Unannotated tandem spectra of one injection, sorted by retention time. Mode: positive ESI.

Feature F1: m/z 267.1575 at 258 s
strong (>30%): 267.1551
medium (5-30%): 209.0473 237.1410
weak (<5%): 207.1439 248.2617 126.0951 171.1168 97.0663 231.1230 231.1496 261.0931 265.1366 244.0457 199.0529 251.1936 233.0576 207.1183 206.1280 249.1157 185.1100 254.0471 251.1594 249.1039 180.1115 250.1535

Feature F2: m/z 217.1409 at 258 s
strong (>30%): 177.0892 217.1413
medium (5-30%): 177.0568 178.0881 195.1008 144.0092 203.1202 181.1657 171.1456 190.9789 122.1050 139.1111 167.0989
weak (<5%): 194.1679 105.0339

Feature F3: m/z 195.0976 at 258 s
strong (>30%): 195.0963 177.1321 155.1132
medium (5-30%): 107.0701 155.0881 135.1138 109.1021 125.9552 191.0378 89.0615

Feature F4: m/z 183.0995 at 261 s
strong (>30%): 183.0994
medium (5-30%): 165.0613 99.0479 165.1163 143.0870 165.0863
weak (<5%): 159.9763 159.9631 137.0546

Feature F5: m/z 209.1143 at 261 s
strong (>30%): 149.0609 209.1168
medium (5-30%): 138.1280 93.0603 105.0252 153.0878 151.1149 193.1306 190.1166 193.1501 175.1359 99.0730
weak (<5%): 105.0711

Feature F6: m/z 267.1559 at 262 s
strong (>30%): 267.1553
medium (5-30%): 213.2371 93.0722 249.1847 233.2248 95.0896 191.1109 163.0315 207.1295 97.0646
weak (<5%): 194.1241 249.1570 203.1873 248.2055 208.0975 235.0812 240.0905 167.0917

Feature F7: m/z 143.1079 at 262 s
strong (>30%): 143.1109
medium (5-30%): 107.0878 85.0604
weak (<5%): 125.0977

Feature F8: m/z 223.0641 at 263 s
strong (>30%): 223.0623
medium (5-30%): 207.0245 209.0168 191.0029
weak (<5%): 151.9090 208.0184 207.1286 163.1095 217.0963

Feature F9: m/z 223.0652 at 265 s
strong (>30%): 223.0616
medium (5-30%): 209.0166 207.0287 191.0046 115.0374 162.1173 181.0446 123.0770 143.0863 203.0363 143.1059 178.0585

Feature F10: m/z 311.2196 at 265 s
strong (>30%): 311.2152 293.2112 293.1761 295.1720 309.1508
medium (5-30%): 133.0654 239.1159 117.0965 137.0959 276.2073 171.1169 95.0432 295.2231 155.0972 177.0616 109.0928 181.1317 189.1073 145.0477 194.1270 199.1087 211.0782 270.0274 167.1019 294.2239 252.0623 275.1942 295.1980 173.1151 292.1765 292.1976 309.2121 309.1852 264.0865 195.1477 290.0897

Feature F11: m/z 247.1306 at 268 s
strong (>30%): 247.1322
medium (5-30%): 205.0698 159.0468 229.1425 201.1335 227.0594 211.0362
weak (<5%): 206.1452

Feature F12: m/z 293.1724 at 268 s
strong (>30%): 293.1746 93.0718
medium (5-30%): 274.1678 105.0734 143.1034 137.0530 175.1296 193.1189 111.0735 249.1567 175.1004 215.1375 179.1145 194.0862 276.1745 200.1079 235.0987 275.0438 259.1519 241.2031 145.0633 255.2154 265.0805 291.1958 219.1613 199.1369 163.1143 178.0883 94.0662 165.0878 123.0374 197.0392
weak (<5%): 277.1961

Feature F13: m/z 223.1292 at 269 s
strong (>30%): 223.1318
medium (5-30%): 99.0516 125.0934 109.0708 195.0876 205.1187
weak (<5%): 139.1080 181.0949 121.0994

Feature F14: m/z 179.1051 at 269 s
strong (>30%): 179.1038
medium (5-30%): 160.1065

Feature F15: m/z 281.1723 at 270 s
strong (>30%): 281.1698
medium (5-30%): 175.1469 169.1017 95.0786 271.0934 185.1618 225.0940 151.1524 247.1730 265.0855 83.0876 247.2425 224.0727 183.0705 245.1776 201.1630 220.0619 243.0637 96.0922 263.1234 139.0968 234.1449 269.0679 221.1625 279.0774 277.0853
weak (<5%): 259.1011 150.0916 262.1815 188.1382

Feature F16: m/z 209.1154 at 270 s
strong (>30%): 209.1147
medium (5-30%): 149.0623 163.1201 193.0827 105.0333 121.0879 81.0743 193.1340 95.0886 203.0692
weak (<5%): 143.9966 185.0261 191.1437 192.1163 153.0895 181.0560 164.1174 190.9444 127.1100

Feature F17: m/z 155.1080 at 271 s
strong (>30%): 109.1052 95.0882 138.0986
medium (5-30%): 105.0796 109.0878 97.1041

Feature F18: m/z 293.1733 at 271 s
strong (>30%): 275.1901 191.0630 289.1349 235.1822 275.2263 112.9528 187.1512 111.0841 277.2151 131.0585 145.0877 211.0789 243.0446 195.1034 157.0983 161.1118 291.1650 135.0626 277.1488 124.0458 276.1781 197.1114 99.0369 165.0912 177.1368 161.0305 147.1208 137.0649 180.1143 237.1542 236.9396 141.0945
medium (5-30%): 125.0587 141.0763 128.0290 207.1384

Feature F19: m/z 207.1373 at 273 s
strong (>30%): 165.0923 166.1174 129.0674 191.0706 145.1117 190.1151 149.0666 160.9875

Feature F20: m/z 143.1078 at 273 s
strong (>30%): 143.1085 125.0937
medium (5-30%): 107.0910 98.1039 97.0963 126.1059
weak (<5%): 122.0244

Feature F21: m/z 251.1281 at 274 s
strong (>30%): 183.0766 232.1267 204.1045 233.1799 172.0842 249.1404 127.0844 215.1227

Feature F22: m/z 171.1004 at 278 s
strong (>30%): 171.1001
medium (5-30%): 165.9949 111.0410 154.0998 155.0835 113.0657

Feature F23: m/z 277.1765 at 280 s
strong (>30%): 277.1773
medium (5-30%): 91.0541 109.1049 275.0903 181.0448 242.0199 169.0821 125.0540 147.0755 264.0779 205.0930 184.9300
weak (<5%): 261.2361 241.1835 191.0773 197.0989

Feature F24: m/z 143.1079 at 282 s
strong (>30%): 125.0967 97.0942 83.0631 126.1032 85.0636
medium (5-30%): 108.0841 107.0905

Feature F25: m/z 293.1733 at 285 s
strong (>30%): 293.1765 183.0981
medium (5-30%): 95.0826 123.0474 235.1339 131.0423 229.1136 291.1060 291.1786 117.0703 207.1382 235.0473 277.2106 149.0919 195.0617 127.1084 259.2076 236.9943 181.1649 275.1827
weak (<5%): 159.1031 277.0787

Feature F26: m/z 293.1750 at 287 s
strong (>30%): 177.1319 275.1506 235.0954 258.1383 95.0783 198.0815 225.1510 249.2273 243.0547 215.0157 249.1402 202.1660 291.2382 218.1847
medium (5-30%): 109.1047

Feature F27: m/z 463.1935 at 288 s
strong (>30%): 463.1953
medium (5-30%): 269.1393 461.2766 461.1998 157.0886 269.1154 189.1169 165.0916 175.0911 163.0473 131.0728 223.1146 387.1989 239.1169 319.2076 261.1001 341.0672 417.2832 445.2386 295.1497 341.1700 227.1305 396.2484 219.0670 304.1648 343.1319 423.2123 426.2792 347.1402 243.1607 313.0806 359.1027 97.0160 163.0759 335.1941 368.1927

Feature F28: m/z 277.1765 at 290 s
strong (>30%): 277.1765
medium (5-30%): 275.1665 260.0704 127.1112 233.1321 105.0728 150.1382 137.0917 95.0822 261.1900 275.2108
weak (<5%): 259.2231 237.1883 207.1067 275.2784 163.1413 177.1182 219.2001 241.1456 151.1422 217.0628 241.1986 191.1125 199.1757 147.1208 207.1407 253.1398 240.1866 221.1517 217.0988

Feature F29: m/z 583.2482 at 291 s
strong (>30%): 337.1036
medium (5-30%): 338.1132 267.1584 337.0488 338.0602 365.1351 337.0193 583.2431 581.3590
weak (<5%): 581.3301 131.0898 251.1493 337.2378 123.0380 243.9088 269.1739 453.0994 269.1409 273.0966 261.1310 311.2048 341.2250 580.3266 268.1624 431.2148 267.1197 268.1282 269.1056 347.1938 551.2930 579.3182 465.2874 278.1528 366.1180 177.0958 217.1511

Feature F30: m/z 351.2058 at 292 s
strong (>30%): 181.0836 349.2099 349.1923 173.1056 79.0562 251.1471 333.2233 193.1135 336.2410 133.0854 189.1169 209.0744 212.1360 341.0987 349.3428 235.1750 335.2036 349.2485 235.0589 311.0515 331.1933 279.2173 289.1849 349.1404 159.1071 223.1000 277.0649 215.1582
medium (5-30%): 297.2563 254.2509 187.1281 193.0809 275.1678 345.7541

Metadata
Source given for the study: environmental samples
Acquired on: maXis
Study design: Soil swabs were collected near human cadavers placed outdoors at three facilities across four seasons to follow metabolite changes during decomposition. Blank swabs and solvent blanks were included.
Method: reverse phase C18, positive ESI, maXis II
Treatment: cadaver decomposition
Material: soil swab near human cadaver
Setting: semi-arid steppe facility
Study: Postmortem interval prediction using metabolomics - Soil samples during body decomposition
